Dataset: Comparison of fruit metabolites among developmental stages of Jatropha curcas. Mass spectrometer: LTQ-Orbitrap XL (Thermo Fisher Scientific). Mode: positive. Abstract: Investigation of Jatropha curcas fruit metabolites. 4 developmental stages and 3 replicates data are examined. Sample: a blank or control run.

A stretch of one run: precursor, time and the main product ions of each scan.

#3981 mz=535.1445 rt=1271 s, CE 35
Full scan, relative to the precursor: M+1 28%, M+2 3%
[[517.026, 100]; [499.111, 79]; [469.165, 31]; [481.112, 21]; [500.189, 20]; [518.105, 18]; [470.158, 7]; [427.147, 7]; [482.160, 6]; [445.109, 5]]

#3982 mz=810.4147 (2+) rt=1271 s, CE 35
[[737.137, 100]; [736.331, 90]; [680.095, 77]; [801.754, 38]; [1164.416, 32]; [788.123, 22]; [722.612, 21]; [666.110, 20]; [1165.512, 19]; [681.103, 13]]

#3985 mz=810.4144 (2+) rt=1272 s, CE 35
[[736.609, 100]; [679.784, 29]; [788.074, 19]; [680.387, 18]; [1164.479, 17]; [737.603, 16]; [801.895, 13]; [681.043, 12]; [722.620, 11]; [1165.419, 11]]

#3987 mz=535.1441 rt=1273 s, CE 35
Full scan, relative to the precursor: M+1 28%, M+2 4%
[[517.046, 100]; [499.064, 84]; [469.085, 31]; [481.117, 23]; [500.086, 21]; [518.121, 19]; [470.140, 8]; [427.115, 8]; [482.189, 7]; [445.093, 6]]

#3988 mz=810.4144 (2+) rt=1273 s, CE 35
[[736.373, 100]; [737.069, 91]; [680.516, 52]; [801.823, 49]; [679.805, 40]; [1164.559, 36]; [788.099, 28]; [666.168, 23]; [1165.528, 18]; [1065.508, 16]]

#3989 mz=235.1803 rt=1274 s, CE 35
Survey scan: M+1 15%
[[166.062, 100]; [86.065, 80]; [87.098, 23]; [151.034, 12]]

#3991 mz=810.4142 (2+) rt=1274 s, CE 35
[[736.581, 100]; [680.546, 31]; [679.790, 25]; [737.530, 23]; [1164.534, 18]; [1165.595, 13]; [722.605, 13]; [801.743, 12]; [666.028, 12]; [788.536, 10]]

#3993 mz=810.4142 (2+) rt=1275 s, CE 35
[[737.255, 100]; [736.381, 90]; [680.095, 74]; [801.794, 40]; [1164.517, 28]; [681.113, 19]; [666.112, 18]; [788.626, 17]; [1165.529, 16]; [723.078, 12]]

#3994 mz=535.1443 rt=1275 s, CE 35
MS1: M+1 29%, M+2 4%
[[517.072, 100]; [499.070, 80]; [469.079, 29]; [518.117, 21]; [500.180, 21]; [481.168, 21]; [427.119, 8]; [470.095, 8]; [482.114, 6]; [445.120, 4]]

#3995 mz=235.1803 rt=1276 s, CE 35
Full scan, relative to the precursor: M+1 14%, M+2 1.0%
[[166.047, 100]; [86.042, 63]; [87.089, 22]; [151.020, 12]]

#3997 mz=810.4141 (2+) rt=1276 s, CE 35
[[736.570, 100]; [680.529, 28]; [679.799, 25]; [1164.385, 18]; [737.575, 16]; [788.083, 15]; [801.756, 14]; [1165.514, 12]; [723.285, 9]; [1221.466, 8]]

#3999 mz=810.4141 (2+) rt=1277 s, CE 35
[[736.582, 100]; [680.487, 31]; [679.854, 27]; [801.853, 26]; [737.534, 25]; [1164.431, 21]; [788.100, 16]; [1165.488, 13]; [722.680, 13]; [666.090, 12]]

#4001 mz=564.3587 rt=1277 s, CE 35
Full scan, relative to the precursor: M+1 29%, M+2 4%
[[547.146, 100]]

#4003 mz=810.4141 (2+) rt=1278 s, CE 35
[[736.358, 100]; [737.079, 86]; [680.043, 82]; [1164.498, 33]; [801.885, 28]; [788.063, 25]; [722.555, 19]; [680.971, 17]; [1165.549, 16]; [793.462, 15]]

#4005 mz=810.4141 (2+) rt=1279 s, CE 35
[[736.581, 100]; [680.055, 52]; [801.797, 24]; [737.564, 21]; [1164.469, 17]; [788.051, 16]; [722.724, 13]; [681.098, 12]; [1165.499, 10]; [666.055, 10]]

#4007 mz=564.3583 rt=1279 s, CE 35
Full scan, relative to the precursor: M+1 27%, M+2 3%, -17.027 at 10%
[[547.201, 100]; [546.527, 14]; [535.248, 5]]

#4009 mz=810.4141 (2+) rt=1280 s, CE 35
[[736.583, 100]; [680.549, 26]; [679.774, 26]; [1164.491, 15]; [802.062, 13]; [737.690, 12]; [1165.552, 12]; [722.598, 11]; [787.964, 9]; [666.517, 8]]

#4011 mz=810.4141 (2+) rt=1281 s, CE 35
[[736.614, 100]; [680.066, 51]; [801.841, 31]; [737.577, 22]; [1164.435, 19]; [788.581, 13]; [1165.475, 12]; [681.049, 11]; [793.509, 9]; [1221.544, 9]]

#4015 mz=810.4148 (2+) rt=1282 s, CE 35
[[737.083, 100]; [736.306, 94]; [680.519, 58]; [679.788, 45]; [1164.454, 30]; [802.007, 25]; [1165.528, 21]; [787.811, 19]; [788.674, 17]; [665.861, 16]]

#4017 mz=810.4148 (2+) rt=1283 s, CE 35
[[736.298, 100]; [680.045, 87]; [736.916, 80]; [801.931, 70]; [737.568, 37]; [1164.395, 35]; [788.105, 31]; [1165.483, 24]; [681.009, 23]; [723.113, 21]]

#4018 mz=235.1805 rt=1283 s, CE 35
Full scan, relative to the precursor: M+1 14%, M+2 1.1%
[[86.066, 100]; [166.053, 25]; [221.071, 6]; [87.081, 5]; [219.024, 4]; [151.097, 4]]

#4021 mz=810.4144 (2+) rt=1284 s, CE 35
[[736.398, 100]; [737.053, 91]; [680.051, 83]; [1164.522, 36]; [788.060, 27]; [801.961, 23]; [666.052, 23]; [681.122, 18]; [1165.523, 18]; [1221.524, 17]]

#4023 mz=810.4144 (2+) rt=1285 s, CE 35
[[737.056, 100]; [736.383, 94]; [680.099, 74]; [801.893, 50]; [1164.484, 31]; [788.102, 27]; [681.061, 21]; [666.121, 19]; [1165.515, 18]; [722.346, 13]]

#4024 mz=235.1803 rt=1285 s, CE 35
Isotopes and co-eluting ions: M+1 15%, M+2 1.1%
[[86.056, 100]; [166.044, 22]; [221.015, 6]; [87.046, 6]]

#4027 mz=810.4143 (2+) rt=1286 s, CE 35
[[736.562, 100]; [680.083, 52]; [737.532, 21]; [1164.470, 19]; [788.108, 18]; [801.828, 15]; [722.675, 14]; [1165.476, 12]; [681.063, 12]; [1221.506, 8]]

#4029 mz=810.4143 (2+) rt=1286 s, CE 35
[[737.033, 100]; [736.328, 83]; [680.080, 68]; [801.814, 40]; [1164.416, 29]; [788.055, 23]; [1165.521, 18]; [681.074, 18]; [666.062, 18]; [1065.509, 11]]

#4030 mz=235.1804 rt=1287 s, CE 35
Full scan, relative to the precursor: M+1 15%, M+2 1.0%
[[86.064, 100]; [166.133, 26]; [221.086, 6]]

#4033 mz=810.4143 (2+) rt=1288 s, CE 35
[[737.081, 100]; [736.296, 84]; [680.095, 78]; [1164.484, 31]; [788.161, 26]; [801.788, 20]; [666.077, 20]; [1165.497, 17]; [722.471, 15]; [681.053, 15]]

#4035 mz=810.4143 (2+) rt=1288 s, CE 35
[[736.632, 100]; [801.797, 30]; [679.845, 29]; [680.497, 28]; [737.628, 19]; [1164.443, 18]; [666.064, 12]; [788.463, 11]; [722.621, 10]; [1165.551, 10]]

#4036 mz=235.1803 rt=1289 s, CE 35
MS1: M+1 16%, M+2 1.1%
[[86.069, 100]; [166.094, 22]; [221.121, 5]; [87.118, 5]]

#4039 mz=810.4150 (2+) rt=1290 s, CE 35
[[736.587, 100]; [680.106, 53]; [1164.452, 19]; [801.820, 18]; [737.576, 17]; [788.060, 12]; [722.586, 11]; [1165.491, 11]; [666.099, 11]; [681.129, 9]]

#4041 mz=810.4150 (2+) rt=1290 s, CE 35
[[736.382, 100]; [737.065, 90]; [680.041, 79]; [801.931, 55]; [1164.492, 32]; [788.056, 27]; [681.058, 21]; [722.645, 20]; [1165.464, 19]; [665.832, 12]]

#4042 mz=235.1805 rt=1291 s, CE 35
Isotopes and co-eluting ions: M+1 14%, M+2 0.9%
[[86.087, 100]; [166.110, 26]; [221.044, 4]; [150.992, 4]]

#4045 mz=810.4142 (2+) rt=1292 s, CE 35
[[737.058, 100]; [680.064, 80]; [736.294, 80]; [1164.438, 28]; [1165.530, 18]; [801.711, 18]; [788.645, 18]; [681.028, 17]; [666.088, 16]; [1065.474, 13]]

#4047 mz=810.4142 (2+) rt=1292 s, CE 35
[[737.120, 100]; [736.414, 95]; [680.078, 86]; [802.090, 44]; [1164.464, 31]; [788.144, 29]; [666.151, 18]; [1165.495, 18]; [681.020, 18]; [722.695, 17]]

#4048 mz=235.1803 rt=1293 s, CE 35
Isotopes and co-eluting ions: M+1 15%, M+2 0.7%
[[86.056, 100]; [166.108, 27]; [87.041, 6]; [221.100, 4]; [219.068, 4]]

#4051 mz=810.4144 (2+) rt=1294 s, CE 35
[[736.289, 100]; [737.019, 96]; [680.103, 96]; [1164.472, 33]; [801.802, 23]; [666.103, 21]; [1165.449, 19]; [788.666, 17]; [722.373, 16]; [681.101, 16]]

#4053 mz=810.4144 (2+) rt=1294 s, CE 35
[[736.618, 100]; [680.052, 46]; [801.944, 31]; [1164.402, 19]; [737.600, 17]; [666.041, 13]; [722.620, 11]; [1165.509, 10]; [788.598, 10]; [680.987, 10]]

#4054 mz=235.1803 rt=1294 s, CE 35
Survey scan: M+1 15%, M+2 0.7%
[[86.025, 100]; [166.051, 26]; [87.082, 6]; [221.016, 5]]

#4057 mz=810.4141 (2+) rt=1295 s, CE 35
[[736.584, 100]; [680.541, 29]; [679.776, 28]; [737.570, 18]; [1164.479, 17]; [788.092, 16]; [801.819, 15]; [1165.492, 11]; [666.573, 9]; [1221.512, 9]]

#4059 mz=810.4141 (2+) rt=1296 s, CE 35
[[737.050, 100]; [736.315, 86]; [680.570, 53]; [801.997, 49]; [679.789, 38]; [1164.474, 31]; [788.498, 19]; [1165.473, 16]; [1221.512, 14]; [666.539, 14]]

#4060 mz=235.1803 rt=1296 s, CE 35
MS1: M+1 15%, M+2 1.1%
[[86.082, 100]; [166.095, 24]; [87.044, 6]]

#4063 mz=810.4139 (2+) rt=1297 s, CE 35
[[736.560, 100]; [680.038, 51]; [737.526, 22]; [1164.477, 19]; [788.043, 17]; [722.630, 13]; [1165.530, 13]; [802.005, 11]; [681.049, 11]; [1221.522, 9]]

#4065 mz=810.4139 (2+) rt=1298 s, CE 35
[[736.591, 100]; [801.907, 28]; [680.495, 28]; [679.830, 26]; [1164.413, 18]; [737.563, 17]; [666.082, 11]; [1165.518, 11]; [787.886, 10]; [788.672, 8]]

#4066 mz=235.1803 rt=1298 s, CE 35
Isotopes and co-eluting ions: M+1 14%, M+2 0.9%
[[86.060, 100]; [166.061, 24]; [87.107, 7]; [221.017, 4]]

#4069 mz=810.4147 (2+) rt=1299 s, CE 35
[[736.394, 100]; [680.057, 87]; [737.034, 86]; [1164.469, 30]; [722.641, 26]; [788.049, 24]; [801.779, 23]; [1165.509, 20]; [680.912, 15]; [1221.455, 14]]

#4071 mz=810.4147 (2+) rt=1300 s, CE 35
[[736.576, 100]; [680.554, 32]; [801.923, 31]; [679.794, 25]; [737.630, 20]; [1164.465, 20]; [788.139, 17]; [1165.580, 13]; [722.614, 12]; [665.832, 9]]

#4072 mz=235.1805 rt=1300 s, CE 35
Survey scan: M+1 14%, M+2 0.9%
[[86.067, 100]; [166.063, 24]; [87.067, 6]; [151.116, 4]]

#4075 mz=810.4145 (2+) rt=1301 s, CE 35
[[736.440, 100]; [680.053, 66]; [737.118, 61]; [1164.472, 26]; [788.126, 21]; [802.045, 18]; [666.153, 17]; [1165.488, 16]; [722.592, 14]; [680.995, 12]]

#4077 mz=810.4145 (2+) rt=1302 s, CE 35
[[737.079, 100]; [736.351, 93]; [680.066, 75]; [801.928, 63]; [1164.436, 26]; [722.728, 22]; [1165.443, 20]; [681.032, 16]; [788.604, 15]; [1065.539, 13]]

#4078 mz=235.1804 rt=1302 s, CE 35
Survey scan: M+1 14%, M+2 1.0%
[[86.065, 100]; [166.091, 22]; [87.025, 6]]

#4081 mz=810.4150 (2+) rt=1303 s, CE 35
[[736.582, 100]; [680.038, 50]; [737.571, 20]; [1164.452, 19]; [801.746, 13]; [666.147, 13]; [788.535, 11]; [1165.456, 10]; [787.784, 9]; [1065.410, 9]]

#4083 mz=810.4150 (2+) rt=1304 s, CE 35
[[736.656, 100]; [680.062, 44]; [801.809, 26]; [1164.521, 19]; [788.129, 16]; [737.462, 15]; [722.621, 11]; [666.040, 11]; [1165.487, 11]; [681.115, 10]]

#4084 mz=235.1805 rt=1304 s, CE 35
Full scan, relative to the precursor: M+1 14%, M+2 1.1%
[[86.070, 100]; [166.058, 25]]

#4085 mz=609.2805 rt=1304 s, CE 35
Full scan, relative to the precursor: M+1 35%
[[398.222, 100]; [449.203, 88]; [448.242, 61]; [397.229, 52]; [578.248, 32]; [464.090, 31]; [195.117, 17]; [437.302, 13]; [463.232, 13]; [369.320, 11]]

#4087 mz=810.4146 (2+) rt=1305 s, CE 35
[[736.575, 100]; [680.039, 48]; [737.574, 21]; [1164.446, 19]; [788.013, 14]; [722.660, 12]; [801.766, 12]; [1165.478, 11]; [681.039, 11]; [666.651, 8]]

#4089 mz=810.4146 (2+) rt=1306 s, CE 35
[[736.579, 100]; [680.597, 37]; [801.934, 31]; [679.821, 29]; [737.532, 24]; [1164.451, 18]; [788.131, 14]; [1165.511, 13]; [1065.415, 10]; [666.482, 8]]

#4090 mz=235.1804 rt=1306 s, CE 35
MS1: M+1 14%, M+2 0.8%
[[86.046, 100]; [166.096, 24]; [87.085, 5]]

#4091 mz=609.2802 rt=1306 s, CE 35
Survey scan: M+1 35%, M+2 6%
[[448.221, 100]; [398.266, 96]; [449.298, 85]; [397.249, 79]; [578.281, 32]; [464.085, 20]; [195.079, 20]; [437.270, 14]; [436.164, 13]; [366.245, 13]]

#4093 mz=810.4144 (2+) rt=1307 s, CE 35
[[736.588, 100]; [679.790, 28]; [680.495, 27]; [737.608, 18]; [1164.458, 18]; [666.089, 15]; [788.100, 15]; [1165.481, 14]; [801.827, 13]; [722.431, 9]]

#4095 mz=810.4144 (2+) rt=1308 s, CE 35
[[736.577, 100]; [679.873, 31]; [801.794, 27]; [737.573, 26]; [680.545, 24]; [1164.418, 19]; [788.098, 15]; [722.682, 14]; [1165.540, 12]; [666.122, 11]]

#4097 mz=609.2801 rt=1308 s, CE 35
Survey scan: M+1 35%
[[398.208, 100]; [449.212, 96]; [448.182, 79]; [397.239, 66]; [578.335, 32]; [195.129, 19]; [437.251, 14]; [366.200, 13]; [436.213, 10]; [592.260, 10]]

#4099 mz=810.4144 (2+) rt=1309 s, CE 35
[[737.047, 100]; [736.273, 97]; [679.851, 61]; [680.579, 46]; [1164.462, 33]; [801.853, 28]; [666.127, 22]; [788.544, 18]; [1165.480, 17]; [787.829, 17]]

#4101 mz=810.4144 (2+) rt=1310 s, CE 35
[[737.073, 100]; [736.315, 69]; [679.876, 43]; [801.826, 40]; [680.560, 40]; [1164.499, 27]; [666.060, 20]; [1165.486, 16]; [722.578, 14]; [1065.453, 12]]

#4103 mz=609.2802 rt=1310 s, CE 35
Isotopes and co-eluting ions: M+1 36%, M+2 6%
[[398.254, 100]; [448.236, 94]; [449.261, 94]; [397.208, 83]; [578.316, 38]; [195.049, 18]; [436.272, 15]; [366.259, 13]; [577.281, 11]; [368.245, 11]]

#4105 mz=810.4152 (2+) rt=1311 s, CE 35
[[736.633, 100]; [680.106, 51]; [1164.491, 17]; [801.773, 17]; [722.742, 15]; [737.464, 13]; [666.075, 13]; [787.934, 11]; [1165.542, 11]; [681.129, 8]]

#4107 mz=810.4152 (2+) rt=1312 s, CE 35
[[736.365, 100]; [737.066, 94]; [679.885, 54]; [801.956, 45]; [680.535, 39]; [1164.535, 34]; [788.156, 30]; [722.792, 23]; [1165.525, 19]; [665.774, 12]]

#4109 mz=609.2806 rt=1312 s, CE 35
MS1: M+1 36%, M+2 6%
[[449.186, 100]; [398.235, 98]; [448.212, 95]; [397.267, 85]; [578.256, 35]; [195.145, 20]; [437.260, 14]; [366.268, 12]; [436.222, 12]; [365.295, 11]]

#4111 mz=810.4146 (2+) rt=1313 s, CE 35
[[736.592, 100]; [680.061, 51]; [1164.456, 19]; [722.682, 18]; [737.458, 16]; [787.992, 16]; [801.752, 14]; [681.068, 12]; [1165.469, 11]; [1065.383, 11]]

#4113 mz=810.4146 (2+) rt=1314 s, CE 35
[[737.065, 100]; [736.365, 96]; [679.863, 49]; [680.553, 47]; [802.040, 42]; [1164.498, 33]; [788.074, 29]; [722.683, 19]; [666.099, 19]; [1165.512, 19]]

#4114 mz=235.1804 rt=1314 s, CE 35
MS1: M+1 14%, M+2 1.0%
[[86.044, 100]; [166.118, 24]; [87.055, 6]]

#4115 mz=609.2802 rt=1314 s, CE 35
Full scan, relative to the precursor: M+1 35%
[[398.206, 100]; [449.230, 92]; [448.181, 78]; [397.260, 72]; [578.302, 36]; [195.070, 20]; [366.208, 14]; [437.236, 11]; [592.560, 11]; [369.239, 11]]

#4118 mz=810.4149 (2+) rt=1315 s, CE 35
[[736.587, 100]; [801.917, 35]; [679.768, 28]; [680.412, 22]; [737.537, 22]; [1164.503, 19]; [722.623, 13]; [788.536, 12]; [666.087, 11]; [1165.544, 10]]

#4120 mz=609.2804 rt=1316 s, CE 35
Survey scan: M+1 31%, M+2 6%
[[398.229, 100]; [449.213, 95]; [448.166, 76]; [397.237, 73]; [578.401, 34]; [195.142, 21]; [366.266, 15]; [437.258, 14]; [369.249, 13]; [577.432, 11]]

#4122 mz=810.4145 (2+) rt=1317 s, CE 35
[[736.991, 100]; [736.328, 93]; [680.470, 49]; [679.842, 45]; [1164.503, 34]; [788.022, 26]; [722.694, 25]; [666.063, 22]; [801.735, 21]; [1165.509, 17]]

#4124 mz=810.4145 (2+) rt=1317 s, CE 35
[[736.625, 100]; [680.062, 43]; [801.952, 28]; [1164.478, 17]; [788.042, 14]; [737.463, 13]; [722.620, 13]; [1165.479, 10]; [681.063, 10]; [666.602, 8]]

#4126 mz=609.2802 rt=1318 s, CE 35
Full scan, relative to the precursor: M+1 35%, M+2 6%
[[398.259, 100]; [449.249, 98]; [448.181, 69]; [397.227, 58]; [578.346, 38]; [195.100, 17]; [437.255, 14]; [366.252, 12]; [368.299, 10]; [436.168, 10]]

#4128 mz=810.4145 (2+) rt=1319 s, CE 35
[[736.606, 100]; [680.064, 46]; [1164.482, 18]; [788.070, 15]; [737.583, 14]; [801.855, 13]; [722.658, 12]; [666.068, 12]; [681.069, 12]; [1165.468, 11]]

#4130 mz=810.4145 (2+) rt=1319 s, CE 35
[[736.628, 100]; [680.648, 33]; [801.796, 29]; [679.795, 25]; [737.693, 22]; [1164.432, 16]; [1165.423, 13]; [666.109, 13]; [722.641, 12]; [788.579, 12]]

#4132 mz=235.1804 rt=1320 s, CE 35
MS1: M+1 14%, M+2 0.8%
[[166.073, 100]; [86.052, 72]; [87.067, 22]; [151.091, 13]]

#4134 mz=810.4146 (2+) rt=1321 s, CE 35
[[736.384, 100]; [737.113, 94]; [680.557, 59]; [679.828, 52]; [1164.478, 32]; [801.860, 30]; [788.080, 28]; [1165.468, 21]; [666.118, 20]; [722.644, 19]]

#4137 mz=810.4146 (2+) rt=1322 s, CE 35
[[737.141, 100]; [736.388, 90]; [680.501, 48]; [679.821, 43]; [801.794, 42]; [1164.386, 28]; [1165.495, 20]; [788.032, 20]; [722.703, 20]; [666.134, 17]]

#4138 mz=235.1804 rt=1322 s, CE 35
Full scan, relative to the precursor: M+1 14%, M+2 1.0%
[[166.086, 100]; [86.062, 65]; [87.058, 23]; [151.061, 14]]

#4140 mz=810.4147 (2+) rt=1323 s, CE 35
[[736.391, 100]; [737.047, 87]; [680.086, 81]; [1164.483, 29]; [788.155, 23]; [666.072, 22]; [801.714, 19]; [681.039, 18]; [722.647, 18]; [1165.510, 17]]

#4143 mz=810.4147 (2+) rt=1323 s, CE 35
[[736.554, 100]; [680.085, 59]; [801.789, 30]; [737.500, 26]; [1164.434, 19]; [1165.538, 13]; [666.113, 12]; [722.648, 11]; [681.111, 9]; [788.545, 9]]

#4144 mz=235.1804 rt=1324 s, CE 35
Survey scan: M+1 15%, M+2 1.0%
[[166.088, 100]; [86.067, 50]; [87.075, 21]; [151.052, 12]]

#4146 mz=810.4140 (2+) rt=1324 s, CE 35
[[736.567, 100]; [680.039, 50]; [737.504, 20]; [1164.395, 17]; [801.890, 16]; [788.058, 15]; [722.570, 13]; [666.039, 12]; [1165.484, 11]; [681.014, 11]]

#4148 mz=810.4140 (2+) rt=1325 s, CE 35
[[736.357, 100]; [737.108, 78]; [801.804, 42]; [679.781, 40]; [680.534, 39]; [1164.432, 27]; [788.569, 18]; [1165.526, 17]; [787.844, 15]; [665.872, 14]]

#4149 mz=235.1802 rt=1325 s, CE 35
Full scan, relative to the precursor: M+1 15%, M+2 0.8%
[[86.088, 100]; [166.124, 23]; [87.080, 6]]

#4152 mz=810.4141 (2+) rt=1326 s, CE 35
[[736.389, 100]; [737.035, 90]; [679.909, 51]; [680.556, 48]; [1164.487, 32]; [788.076, 29]; [801.935, 24]; [1165.474, 23]; [666.107, 22]; [722.450, 16]]

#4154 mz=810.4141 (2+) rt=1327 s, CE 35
[[736.364, 100]; [737.179, 94]; [801.780, 49]; [680.514, 49]; [679.831, 46]; [1164.406, 30]; [788.178, 26]; [666.099, 23]; [1165.420, 20]; [723.131, 14]]

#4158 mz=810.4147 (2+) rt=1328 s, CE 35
[[736.324, 100]; [737.102, 93]; [679.858, 49]; [680.545, 35]; [1164.457, 31]; [722.603, 22]; [666.068, 21]; [1165.546, 17]; [801.671, 16]; [788.567, 15]]

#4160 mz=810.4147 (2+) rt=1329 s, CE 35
[[736.563, 100]; [680.663, 31]; [679.855, 29]; [801.734, 27]; [737.544, 24]; [1164.429, 19]; [722.630, 14]; [1165.473, 14]; [788.548, 10]; [1065.357, 8]]

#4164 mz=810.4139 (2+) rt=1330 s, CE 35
[[736.292, 100]; [736.912, 82]; [679.882, 53]; [680.544, 45]; [1164.495, 30]; [801.764, 27]; [737.546, 26]; [666.088, 23]; [722.571, 21]; [788.505, 19]]

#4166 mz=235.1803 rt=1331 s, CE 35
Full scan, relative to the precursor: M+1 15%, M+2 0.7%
[[86.060, 100]; [166.075, 26]]

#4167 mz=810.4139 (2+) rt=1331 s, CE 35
[[737.002, 100]; [736.359, 74]; [680.069, 73]; [801.929, 50]; [1164.459, 28]; [788.122, 22]; [1165.494, 20]; [722.627, 19]; [666.725, 15]; [681.145, 13]]

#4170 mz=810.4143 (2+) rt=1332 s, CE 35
[[736.568, 100]; [680.082, 51]; [737.576, 19]; [1164.434, 17]; [722.595, 15]; [788.080, 14]; [666.054, 13]; [801.976, 13]; [1165.502, 12]; [1065.431, 9]]

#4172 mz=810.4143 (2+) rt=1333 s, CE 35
[[736.422, 100]; [737.048, 99]; [680.067, 81]; [801.945, 59]; [1164.448, 31]; [788.094, 27]; [666.094, 21]; [722.651, 20]; [1165.468, 18]; [681.109, 16]]

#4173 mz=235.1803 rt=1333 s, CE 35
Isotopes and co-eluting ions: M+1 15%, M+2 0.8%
[[86.039, 100]; [166.102, 25]]

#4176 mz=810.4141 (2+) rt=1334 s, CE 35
[[736.593, 100]; [680.689, 30]; [679.820, 26]; [737.635, 19]; [1164.442, 19]; [788.100, 15]; [801.988, 14]; [722.572, 13]; [666.086, 11]; [1165.516, 11]]
